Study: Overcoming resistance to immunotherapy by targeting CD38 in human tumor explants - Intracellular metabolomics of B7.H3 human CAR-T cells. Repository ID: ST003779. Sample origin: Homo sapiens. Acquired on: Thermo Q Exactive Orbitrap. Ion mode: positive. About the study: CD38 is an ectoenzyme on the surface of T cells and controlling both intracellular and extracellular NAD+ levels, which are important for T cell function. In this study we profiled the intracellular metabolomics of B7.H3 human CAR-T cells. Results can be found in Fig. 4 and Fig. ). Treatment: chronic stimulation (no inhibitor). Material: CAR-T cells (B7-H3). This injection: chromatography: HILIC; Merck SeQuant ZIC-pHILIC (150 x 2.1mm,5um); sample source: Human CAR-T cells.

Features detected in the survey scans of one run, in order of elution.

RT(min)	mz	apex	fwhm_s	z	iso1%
1.78	343.188	1.9e6	14	1	19
1.78	327.008	1.3e6	15	-	-
1.78	397.202	1.3e6	16	1	28
1.78	295.118	1.1e6	17	-	-
1.78	362.290	1.1e6	13	-	-
1.78	453.168	8.3e5	17	1	37
1.78	243.183	8.0e5	16	-	-
1.78	572.336	7.9e5	18	-	-
1.78	530.289	7.3e5	16	-	-
1.78	404.219	6.2e5	18	-	-
1.78	798.534	5.4e5	14	-	-
1.78	305.175	5.1e5	15	-	-
1.78	440.213	4.8e5	16	-	-
1.78	395.293	4.4e5	17	-	-
1.78	98.984	3.9e5	16	-	-
1.78	502.280	3.8e5	17	-	-
1.78	440.359	3.6e5	16	-	-
1.78	676.548	3.3e5	18	-	-
1.78	331.285	3.3e5	14	-	-
1.78	522.320	3.0e5	16	-	-
1.78	812.675	2.9e5	17	-	-
1.78	295.227	2.8e5	14	-	-
1.78	596.335	2.8e5	8	-	-
1.78	105.070	2.7e5	14	-	-
1.78	520.190	2.6e5	8	-	-
1.78	277.200	2.6e5	9	-	-
1.80	137.082	2.2e6	5	-	-
1.80	154.098	1.8e6	7	-	-
1.80	441.208	1.8e6	17	1	31
1.80	151.098	1.8e6	5	-	-
1.80	473.265	1.7e6	13	1	30
1.80	110.071	1.7e6	5	-	-
1.80	105.034	1.5e6	18	-	-
1.80	126.103	1.3e6	7	-	-
1.80	103.087	1.3e6	7	-	-
1.80	113.071	1.2e6	5	-	-
1.80	487.281	1.2e6	6	-	-
1.80	152.082	1.2e6	6	-	-
1.80	127.087	1.1e6	6	-	-
1.80	128.082	1.1e6	6	-	-
1.80	360.181	1.1e6	15	-	-
1.80	99.055	1.0e6	6	-	-
1.80	142.098	8.9e5	6	-	-
1.80	321.144	8.7e5	9	-	-
1.80	138.103	8.6e5	7	-	-
1.80	111.092	8.5e5	7	-	-
1.80	95.061	8.2e5	5	-	-
1.80	345.264	7.6e5	14	-	-
1.80	107.086	7.2e5	18	-	-
1.80	357.168	6.9e5	9	-	-
1.80	165.077	6.1e5	7	-	-
1.80	164.093	5.8e5	9	-	-
1.80	596.365	5.6e5	9	-	-
1.80	526.293	3.8e5	8	-	-
1.80	133.065	3.8e5	18	-	-
1.80	74.060	3.5e5	24	-	-
1.80	396.333	3.3e5	13	-	-
1.80	446.254	3.1e5	12	-	-
1.80	404.301	3.0e5	10	-	-
1.80	384.296	3.0e5	9	-	-
1.80	461.349	2.6e5	13	-	-
1.80	341.233	2.5e5	7	-	-
1.82	457.239	6.3e5	20	-	-
1.82	331.003	3.7e5	13	-	-
1.82	313.238	2.4e5	13	-	-
1.84	316.212	1.5e6	13	-	-
1.84	535.217	7.4e5	18	-	-
1.84	519.186	6.7e5	18	-	-
1.84	338.107	5.7e5	21	-	-
1.84	171.138	5.5e5	13	-	-
1.84	149.054	3.3e5	13	-	-
1.84	307.188	2.9e5	22	-	-
1.84	335.220	2.6e5	16	-	-
1.84	488.302	2.6e5	13	-	-
1.86	518.276	9.5e5	18	-	-
1.86	522.358	8.2e5	17	-	-
1.86	276.196	7.1e5	15	-	-
1.86	240.121	7.0e5	9	-	-
1.86	235.165	5.7e5	12	-	-
1.86	147.040	5.5e5	12	-	-
1.86	280.137	4.9e5	21	-	-
1.86	290.171	4.6e5	13	-	-
1.86	288.290	4.1e5	21	-	-
1.86	544.341	3.8e5	20	-	-
1.86	267.196	3.4e5	16	-	-
1.86	269.211	3.1e5	9	-	-
1.86	345.275	2.6e5	7	-	-
1.88	524.373	8.3e5	20	1	30
1.88	364.151	6.3e5	13	-	-
1.88	299.149	4.3e5	17	-	-
1.88	508.377	3.3e5	15	-	-
1.88	320.171	3.3e5	7	-	-
1.88	608.386	3.1e5	10	-	-
1.88	123.081	3.1e5	15	-	-
1.88	193.159	2.7e5	12	-	-
1.90	239.128	9.4e5	10	-	-
1.90	367.133	7.9e5	9	-	-
1.90	309.227	7.0e5	10	-	-
1.90	191.165	5.0e5	9	-	-
1.90	269.139	4.8e5	13	-	-
